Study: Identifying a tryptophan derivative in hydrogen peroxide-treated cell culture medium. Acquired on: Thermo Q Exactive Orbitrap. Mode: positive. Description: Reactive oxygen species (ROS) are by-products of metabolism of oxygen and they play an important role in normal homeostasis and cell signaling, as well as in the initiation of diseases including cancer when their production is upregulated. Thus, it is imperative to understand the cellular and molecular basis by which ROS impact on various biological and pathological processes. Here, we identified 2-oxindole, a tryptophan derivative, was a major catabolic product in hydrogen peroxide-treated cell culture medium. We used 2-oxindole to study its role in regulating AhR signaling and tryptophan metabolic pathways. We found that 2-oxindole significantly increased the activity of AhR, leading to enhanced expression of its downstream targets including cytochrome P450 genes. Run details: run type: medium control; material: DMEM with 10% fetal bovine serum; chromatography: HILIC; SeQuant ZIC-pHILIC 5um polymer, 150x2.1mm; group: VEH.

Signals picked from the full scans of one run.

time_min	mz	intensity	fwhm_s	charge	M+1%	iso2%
10.64	537.695	1.2e5	6	-	-	-
10.64	100.531	9.0e4	17	-	-	-
10.64	71.073	7.8e4	15	-	-	-
10.64	78.269	7.4e4	10	-	-	-
10.64	88.358	6.4e4	15	-	-	-
10.66	353.432	1.6e5	13	-	-	-
10.66	628.321	1.5e5	17	-	-	-
10.66	461.628	1.3e5	18	-	-	-
10.66	109.714	1.3e5	8	-	-	-
10.66	104.088	1.1e5	17	-	-	-
10.66	115.405	9.6e4	18	-	-	-
10.66	98.060	9.0e4	13	-	-	-
10.66	69.814	7.2e4	16	-	-	-
10.66	78.268	7.1e4	18	-	-	-
10.69	161.092	3.3e5	11	-	-	-
10.69	78.068	3.2e5	13	-	-	-
10.69	347.603	3.2e5	11	-	-	-
10.69	527.197	2.9e5	10	-	-	-
10.69	258.409	2.8e5	12	-	-	-
10.69	384.157	1.9e5	10	-	-	-
10.69	102.074	1.7e5	11	-	-	-
10.69	399.137	1.6e5	10	-	-	-
10.69	276.191	1.5e5	20	-	-	-
10.69	226.196	1.4e5	11	-	-	-
10.69	74.072	1.3e5	11	-	-	-
10.69	133.843	1.2e5	16	-	-	-
10.69	553.168	1.2e5	7	-	-	-
10.69	434.612	1.2e5	8	-	-	-
10.69	279.257	1.2e5	15	-	-	-
10.69	224.212	1.1e5	38	-	-	-
10.69	186.938	1.1e5	18	-	-	-
10.69	88.358	1.0e5	15	-	-	-
10.69	115.406	1.0e5	13	-	-	-
10.69	74.049	9.3e4	16	-	-	-
10.69	100.532	7.1e4	16	-	-	-
10.72	182.190	2.8e5	20	-	-	-
10.72	84.045	2.8e5	11	-	-	-
10.72	208.061	2.2e5	11	-	-	-
10.72	421.131	1.9e5	8	-	-	-
10.72	124.073	1.7e5	8	-	-	-
10.72	339.614	1.5e5	11	-	-	-
10.72	622.636	1.3e5	7	-	-	-
10.72	97.076	1.3e5	13	-	-	-
10.72	542.067	1.3e5	18	-	-	-
10.72	69.813	8.9e4	19	-	-	-
10.72	75.100	6.9e4	16	-	-	-
10.74	121.063	2.4e5	10	-	-	-
10.74	686.097	1.9e5	14	-	-	-
10.74	221.018	1.7e5	14	-	-	-
10.74	491.179	1.5e5	11	-	-	-
10.74	136.062	1.4e5	23	-	-	-
10.74	125.071	1.2e5	10	-	-	-
10.74	405.208	1.1e5	8	-	-	-
10.77	142.047	2.3e5	11	-	-	-
10.77	157.080	2.2e5	16	-	-	-
10.77	343.163	2.0e5	11	-	-	-
10.77	86.061	1.0e5	17	-	-	-
10.77	462.041	8.1e4	6	-	-	-
10.77	494.085	7.7e4	8	-	-	-
10.80	131.657	9.4e4	12	-	-	-
10.80	600.282	9.3e4	15	-	-	-
10.80	72.081	8.6e4	28	-	-	-
10.80	250.050	8.2e4	18	-	-	-
10.80	230.078	8.2e4	6	-	-	-
10.80	124.041	7.0e4	14	-	-	-
10.80	79.022	4.1e4	16	-	-	-
10.82	136.087	7.3e4	9	-	-	-
10.85	164.029	3.1e5	11	-	-	-
10.85	129.066	1.9e5	12	-	-	-
10.85	102.128	9.0e4	9	-	-	-
10.85	202.068	3.3e4	9	-	-	-
10.87	194.077	1.2e5	15	-	-	-
10.87	94.046	1.1e5	11	-	-	-
10.87	168.032	9.5e4	10	-	-	-
10.87	139.050	7.3e4	20	-	-	-
10.87	320.129	5.1e4	7	-	-	-
10.87	306.096	4.8e4	6	-	-	-
10.87	335.094	4.6e4	9	-	-	-
10.87	215.094	3.9e4	6	-	-	-
10.87	89.820	2.7e4	7	-	-	-
10.89	149.023	3.1e5	11	-	-	-
10.89	131.082	2.7e5	11	-	-	-
10.89	260.073	2.2e5	14	-	-	-
10.89	97.992	1.8e5	33	-	-	-
10.89	100.112	9.4e4	30	-	-	-
10.89	244.078	9.3e4	15	-	-	-
10.89	258.076	7.7e4	6	-	-	-
10.89	290.119	7.1e4	7	-	-	-
10.89	419.314	5.9e4	29	-	-	-
10.89	217.129	5.5e4	9	-	-	-
10.89	385.002	5.4e4	12	-	-	-
10.89	111.068	4.4e4	6	-	-	-
10.89	80.948	3.3e4	6	-	-	-
10.92	156.042	3.6e5	6	-	-	-
10.92	383.115	1.5e5	11	-	-	-
10.92	93.045	1.3e5	23	-	-	-
10.92	210.054	1.0e5	13	-	-	-
10.92	134.019	1.0e5	8	-	-	-
10.92	94.079	9.5e4	11	-	-	-
10.92	242.097	8.9e4	9	-	-	-
10.92	239.138	8.7e4	23	-	-	-
10.92	117.082	6.8e4	11	-	-	-
10.92	118.123	6.7e4	16	-	-	-
10.92	200.040	5.9e4	11	-	-	-
10.92	215.222	5.6e4	14	-	-	-
10.92	200.066	5.1e4	12	-	-	-
10.92	127.073	3.9e4	11	-	-	-
10.92	193.094	3.9e4	7	-	-	-
10.92	84.064	3.7e4	15	-	-	-
10.92	252.077	3.5e4	8	-	-	-
10.92	476.128	3.4e4	10	-	-	-
10.92	194.153	3.4e4	11	-	-	-
10.94	230.095	2.4e5	15	-	-	-
10.94	90.009	1.9e5	15	-	-	-
10.94	212.150	1.1e5	18	-	-	-
10.94	110.092	7.7e4	12	-	-	-
10.94	118.102	6.2e4	14	-	-	-
10.94	213.094	5.4e4	10	-	-	-
10.94	209.077	4.9e4	8	-	-	-
10.94	209.051	4.9e4	7	-	-	-
10.94	256.085	4.1e4	9	-	-	-
10.94	134.167	3.2e4	6	-	-	-
10.96	90.102	1.7e5	7	-	-	-
10.96	268.102	1.2e5	14	-	-	-
10.96	290.084	6.4e4	14	-	-	-
10.96	219.026	5.1e4	10	-	-	-
10.96	307.025	4.0e4	11	-	-	-
10.96	172.116	3.2e4	11	-	-	-
10.96	163.087	2.9e4	8	-	-	-
10.98	157.074	3.1e5	14	-	-	-
10.98	95.061	3.0e5	21	-	-	-
10.98	238.091	1.7e5	17	-	-	-
10.98	89.068	1.5e5	11	-	-	-
10.98	167.092	1.1e5	14	-	-	-
10.98	194.084	8.0e4	21	-	-	-
10.98	130.967	6.9e4	15	-	-	-
10.98	116.071	4.3e4	18	-	-	-
10.98	160.097	3.6e4	8	-	-	-
10.98	281.029	3.5e4	7	-	-	-
10.98	138.057	3.4e4	5	-	-	-
10.98	387.152	2.9e4	8	-	-	-
11.01	237.090	1.6e5	9	-	-	-
11.01	212.039	1.2e5	34	-	-	-
11.01	117.076	1.1e5	18	-	-	-
11.01	198.097	1.1e5	11	-	-	-
11.01	100.056	8.8e4	17	-	-	-
11.01	233.076	7.8e4	8	-	-	-
11.01	174.127	5.1e4	17	-	-	-
11.01	338.341	3.6e4	11	-	-	-
11.01	259.071	2.8e4	8	-	-	-
11.03	90.040	3.1e5	5	-	-	-
11.03	196.056	2.1e5	11	-	-	-
11.03	357.070	8.8e4	9	-	-	-
11.03	125.038	6.1e4	33	-	-	-
11.03	380.191	6.1e4	19	-	-	-
11.03	376.175	5.6e4	11	-	-	-
11.03	304.160	4.6e4	5	-	-	-
11.03	234.053	3.9e4	8	-	-	-
11.05	195.087	1.4e5	10	-	-	-
11.05	89.068	1.3e5	7	-	-	-
11.05	182.103	1.1e5	11	-	-	-
11.05	351.063	9.1e4	9	-	-	-
11.05	193.081	5.3e4	5	-	-	-
11.05	124.041	5.2e4	26	-	-	-
11.08	333.082	3.3e5	11	1	32	-
11.08	156.065	2.8e5	11	-	-	-
11.08	300.644	2.1e5	38	-	-	-
11.08	88.076	1.1e5	19	-	-	-
11.08	331.075	9.3e4	11	-	-	-
11.08	162.984	8.2e4	23	-	-	-
11.08	502.139	4.1e4	5	-	-	-
11.10	203.222	2.8e5	36	-	-	-
11.10	157.048	2.0e5	17	-	-	-
11.10	330.072	1.7e5	12	-	-	-
11.10	173.071	1.4e5	12	-	-	-
11.10	332.079	1.0e5	10	-	-	-
11.10	112.087	9.6e4	36	-	-	-
11.10	347.142	9.1e4	6	-	-	-
11.10	233.914	9.1e4	11	-	-	-
11.10	111.056	7.8e4	25	-	-	-
11.10	235.912	6.5e4	16	-	-	-
11.12	103.051	2.3e5	9	-	-	-
11.12	176.135	1.3e5	16	-	-	-
11.12	215.088	1.1e5	16	-	-	-
11.12	179.048	1.1e5	11	-	-	-
11.12	325.148	9.2e4	10	-	-	-
11.12	341.125	9.0e4	9	-	-	-
11.12	92.017	7.7e4	11	-	-	-
11.12	313.207	7.1e4	9	-	-	-
11.12	438.121	7.0e4	13	-	-	-
11.12	112.023	5.6e4	9	-	-	-
11.15	83.060	3.4e5	17	-	-	-
11.15	196.082	1.8e5	15	-	-	-
11.15	151.123	1.8e5	17	-	-	-
11.15	231.066	1.1e5	13	-	-	-
11.15	464.193	9.9e4	8	-	-	-
11.15	124.087	9.9e4	39	-	-	-
11.15	134.091	9.6e4	15	-	-	-
11.15	302.175	9.4e4	11	-	-	-
11.15	152.610	9.4e4	11	-	-	-
11.15	186.939	7.0e4	8	-	-	-
11.15	130.134	6.7e4	14	-	-	-
11.15	115.407	6.6e4	8	-	-	-
11.15	105.104	6.5e4	8	-	-	-
11.15	316.173	5.2e4	9	-	-	-
11.15	125.082	5.1e4	22	-	-	-
11.18	153.097	2.8e5	16	-	-	-
11.18	175.089	2.7e5	16	-	-	-
11.18	89.042	2.2e5	21	-	-	-
11.18	230.070	1.7e5	14	-	-	-
11.18	136.072	1.6e5	11	-	-	-
11.18	117.056	1.4e5	15	-	-	-
11.18	151.579	1.4e5	14	-	-	-
11.18	129.084	7.8e4	15	-	-	-
11.21	152.025	2.8e5	16	-	-	-
11.21	152.228	2.1e5	16	-	-	-
11.21	126.047	1.9e5	13	-	-	-
11.21	136.071	1.8e5	16	-	-	-
11.21	152.320	1.8e5	8	-	-	-
11.21	152.224	1.7e5	13	-	-	-
11.21	151.866	1.7e5	10	-	-	-
11.21	152.065	1.6e5	8	-	-	-
11.21	553.207	1.6e5	7	-	-	-
11.21	104.081	1.4e5	14	-	-	-
11.21	152.068	1.3e5	20	-	-	-
11.21	176.050	1.2e5	15	-	-	-
11.21	85.076	9.8e4	8	-	-	-
11.21	549.118	8.4e4	7	-	-	-
11.21	90.063	7.8e4	19	-	-	-
11.21	88.088	7.6e4	11	-	-	-
11.21	904.783	7.4e4	15	-	-	-
11.21	67.390	6.2e4	8	-	-	-
11.21	272.092	4.6e4	10	-	-	-
11.24	251.036	3.3e5	8	-	-	-
11.24	148.003	2.7e5	13	-	-	-
11.24	277.107	2.5e5	8	-	-	-
11.24	88.013	1.9e5	17	-	-	-
11.24	135.010	1.8e5	14	-	-	-
11.24	527.136	1.4e5	7	-	-	-
11.24	151.124	1.3e5	13	-	-	-
11.24	105.065	9.9e4	24	-	-	-
11.24	424.103	7.4e4	10	-	-	-
11.26	361.182	2.1e5	10	-	-	-
11.26	156.138	1.3e5	18	-	-	-
11.26	88.103	1.2e5	17	-	-	-
11.26	267.096	1.2e5	11	-	-	-
11.26	130.967	1.0e5	21	-	-	-
11.29	278.091	2.2e5	6	-	-	-
11.29	309.139	1.2e5	8	-	-	-
11.31	102.055	3.6e5	16	-	-	-
11.31	89.055	3.3e5	15	-	-	-
11.31	311.145	2.4e5	8	-	-	-
11.31	171.076	1.3e5	17	-	-	-
11.31	174.086	1.2e5	11	-	-	-
11.31	340.027	1.1e5	6	-	-	-
11.34	152.974	2.9e5	8	-	-	-
11.34	309.087	2.7e5	8	-	-	-
11.34	335.158	2.6e5	8	-	-	-
11.34	153.180	2.1e5	11	-	-	-
11.34	136.051	1.7e5	12	-	-	-
11.34	396.164	1.0e5	10	-	-	-
11.36	358.124	3.6e5	12	-	-	-
11.36	288.074	1.6e5	11	-	-	-
11.36	148.028	1.1e5	6	-	-	-
11.39	151.104	3.2e5	13	-	-	-
11.39	336.142	2.6e5	7	-	-	-
11.39	183.906	2.0e5	20	-	-	-
11.39	174.087	1.9e5	9	-	-	-
11.39	904.800	1.8e5	20	-	-	-
11.39	461.632	1.3e5	15	-	-	-
11.39	150.100	9.8e4	8	-	-	-
11.42	186.940	2.0e5	14	-	-	-
11.42	353.432	1.5e5	13	-	-	-
11.42	279.257	1.4e5	26	-	-	-
11.42	133.843	1.4e5	15	-	-	-
11.42	71.073	6.7e4	14	-	-	-
11.45	183.388	3.3e5	19	-	-	-
11.45	184.761	3.2e5	13	-	-	-
11.45	183.771	2.6e5	18	-	-	-
11.45	366.023	2.2e5	15	-	-	-
11.45	628.325	2.0e5	12	-	-	-
11.45	226.197	1.6e5	23	-	-	-
11.45	561.195	1.6e5	12	-	-	-
11.45	100.531	1.5e5	14	-	-	-
11.45	88.358	1.2e5	27	-	-	-
11.45	652.725	1.1e5	14	-	-	-
11.45	429.109	1.0e5	18	-	-	-
11.48	184.375	3.0e5	23	-	-	-
11.48	386.112	2.9e5	15	-	-	-
11.48	733.269	2.6e5	10	-	-	-
11.48	477.645	2.2e5	14	-	-	-
11.48	461.628	2.0e5	22	-	-	-
11.48	115.406	1.2e5	16	-	-	-
11.48	736.299	1.1e5	21	-	-	-
11.48	100.532	9.9e4	26	-	-	-
11.48	69.813	9.7e4	30	-	-	-
11.48	78.268	8.9e4	26	-	-	-
11.51	572.186	3.6e5	15	-	-	-
11.51	592.160	2.6e5	14	-	-	-
11.51	265.079	2.1e5	13	-	-	-
11.53	183.382	2.9e5	21	-	-	-
11.53	184.768	2.6e5	11	-	-	-
11.53	126.022	1.7e5	10	-	-	-
11.53	90.074	1.6e5	17	-	-	-
11.55	286.590	1.8e5	18	-	-	-
11.55	353.435	1.6e5	23	-	-	-
11.55	417.112	1.0e5	13	-	-	-
11.55	133.844	9.8e4	11	-	-	-
11.58	203.223	2.3e5	11	-	-	-
11.58	480.653	2.0e5	15	-	-	-
11.58	348.153	1.1e5	8	-	-	-
11.58	115.406	1.0e5	6	-	-	-
11.58	124.087	8.6e4	79	-	-	-
11.60	297.587	2.9e5	18	-	-	-
11.60	222.028	2.8e5	33	-	-	-
11.60	578.226	2.4e5	15	-	-	-
11.60	336.576	1.8e5	7	-	-	-
11.60	560.078	1.8e5	11	-	-	-
11.60	100.076	1.4e5	24	-	-	-
11.60	101.060	1.2e5	8	-	-	-
11.60	69.034	1.0e5	6	-	-	-
11.62	449.087	2.3e5	13	-	-	-
11.62	264.054	1.7e5	37	-	-	-
11.62	307.574	1.2e5	7	-	-	-
11.65	284.032	2.3e5	20	-	-	-
11.65	92.047	1.9e5	21	-	-	-
11.65	262.127	1.1e5	23	-	-	-
11.65	302.063	9.8e4	11	-	-	-
11.65	487.071	8.5e4	16	-	-	-
11.65	417.142	6.8e4	7	-	-	-
11.65	505.082	6.5e4	13	-	-	-
11.67	118.079	2.2e5	11	-	-	-
11.67	89.043	1.1e5	10	-	-	-
11.67	335.063	8.4e4	16	-	-	-
11.70	180.061	1.7e5	12	-	-	-
11.70	120.048	1.1e5	10	-	-	-
11.70	212.150	1.1e5	19	-	-	-
11.70	90.046	7.2e4	7	-	-	-
11.70	124.041	4.2e4	17	-	-	-
11.72	378.068	2.9e5	13	-	-	-
11.72	421.110	2.3e5	11	-	-	-
11.72	356.086	1.3e5	14	-	-	-
11.72	145.985	9.9e4	8	-	-	-
11.72	473.138	9.2e4	16	-	-	-
11.72	214.098	6.5e4	29	-	-	-
11.72	320.036	6.2e4	5	-	-	-
11.72	353.436	6.0e4	13	-	-	-
11.72	202.977	5.9e4	19	-	-	-
11.72	443.092	5.7e4	8	-	-	-
11.72	410.057	4.4e4	5	-	-	-
11.74	195.002	3.0e5	13	-	-	-
11.74	117.991	2.5e5	12	-	-	-
11.74	118.131	1.8e5	13	-	-	-
11.74	198.052	1.6e5	8	-	-	-
11.74	248.052	1.4e5	8	-	-	-
11.74	190.047	1.0e5	7	-	-	-
11.74	423.073	9.9e4	10	-	-	-
11.74	212.038	9.3e4	14	-	-	-
11.74	400.050	7.5e4	8	-	-	-
11.74	250.997	7.2e4	10	-	-	-
11.74	97.076	4.9e4	41	-	-	-
11.74	595.722	4.8e4	10	-	-	-
11.74	156.040	4.2e4	7	-	-	-
11.76	117.066	1.8e5	13	-	-	-
11.76	448.217	9.8e4	61	-	-	-
11.76	327.062	4.1e4	7	-	-	-
11.76	98.072	3.7e4	26	-	-	-
11.76	272.979	3.1e4	10	-	-	-
11.79	106.070	2.9e5	7	-	-	-
11.79	76.052	1.7e5	7	-	-	-
11.79	164.085	1.4e5	68	-	-	-
11.79	125.082	6.7e4	181	-	-	-
11.79	77.037	5.5e4	10	-	-	-
11.79	480.100	5.2e4	10	-	-	-
11.79	156.112	5.1e4	7	-	-	-
11.81	100.051	2.4e5	12	-	-	-
11.81	72.056	2.1e5	10	-	-	-
11.81	309.128	1.8e5	13	-	-	-
11.81	278.063	1.4e5	10	-	-	-
11.81	147.076	1.2e5	9	-	-	-
11.81	438.212	1.1e5	12	-	-	-
11.81	81.516	1.0e5	10	-	-	-
11.81	331.110	9.6e4	10	-	-	-
11.81	492.123	8.1e4	14	-	-	-
11.81	436.205	7.6e4	10	-	-	-
11.81	140.043	5.2e4	10	-	-	-
11.81	165.126	4.9e4	12	-	-	-
11.81	210.072	4.7e4	14	-	-	-
11.81	304.247	4.5e4	22	-	-	-
11.81	106.109	4.3e4	14	-	-	-
11.81	122.097	4.0e4	39	-	-	-
11.81	100.532	3.4e4	10	-	-	-
11.81	246.565	3.3e4	10	-	-	-
11.84	294.206	9.1e4	515	-	-	-
11.84	248.122	8.1e4	14	-	-	-
11.84	128.032	7.3e4	13	-	-	-
11.84	107.047	6.4e4	10	-	-	-
11.84	86.065	5.7e4	9	-	-	-
11.84	433.195	5.6e4	8	-	-	-
11.84	73.040	5.1e4	13	-	-	-
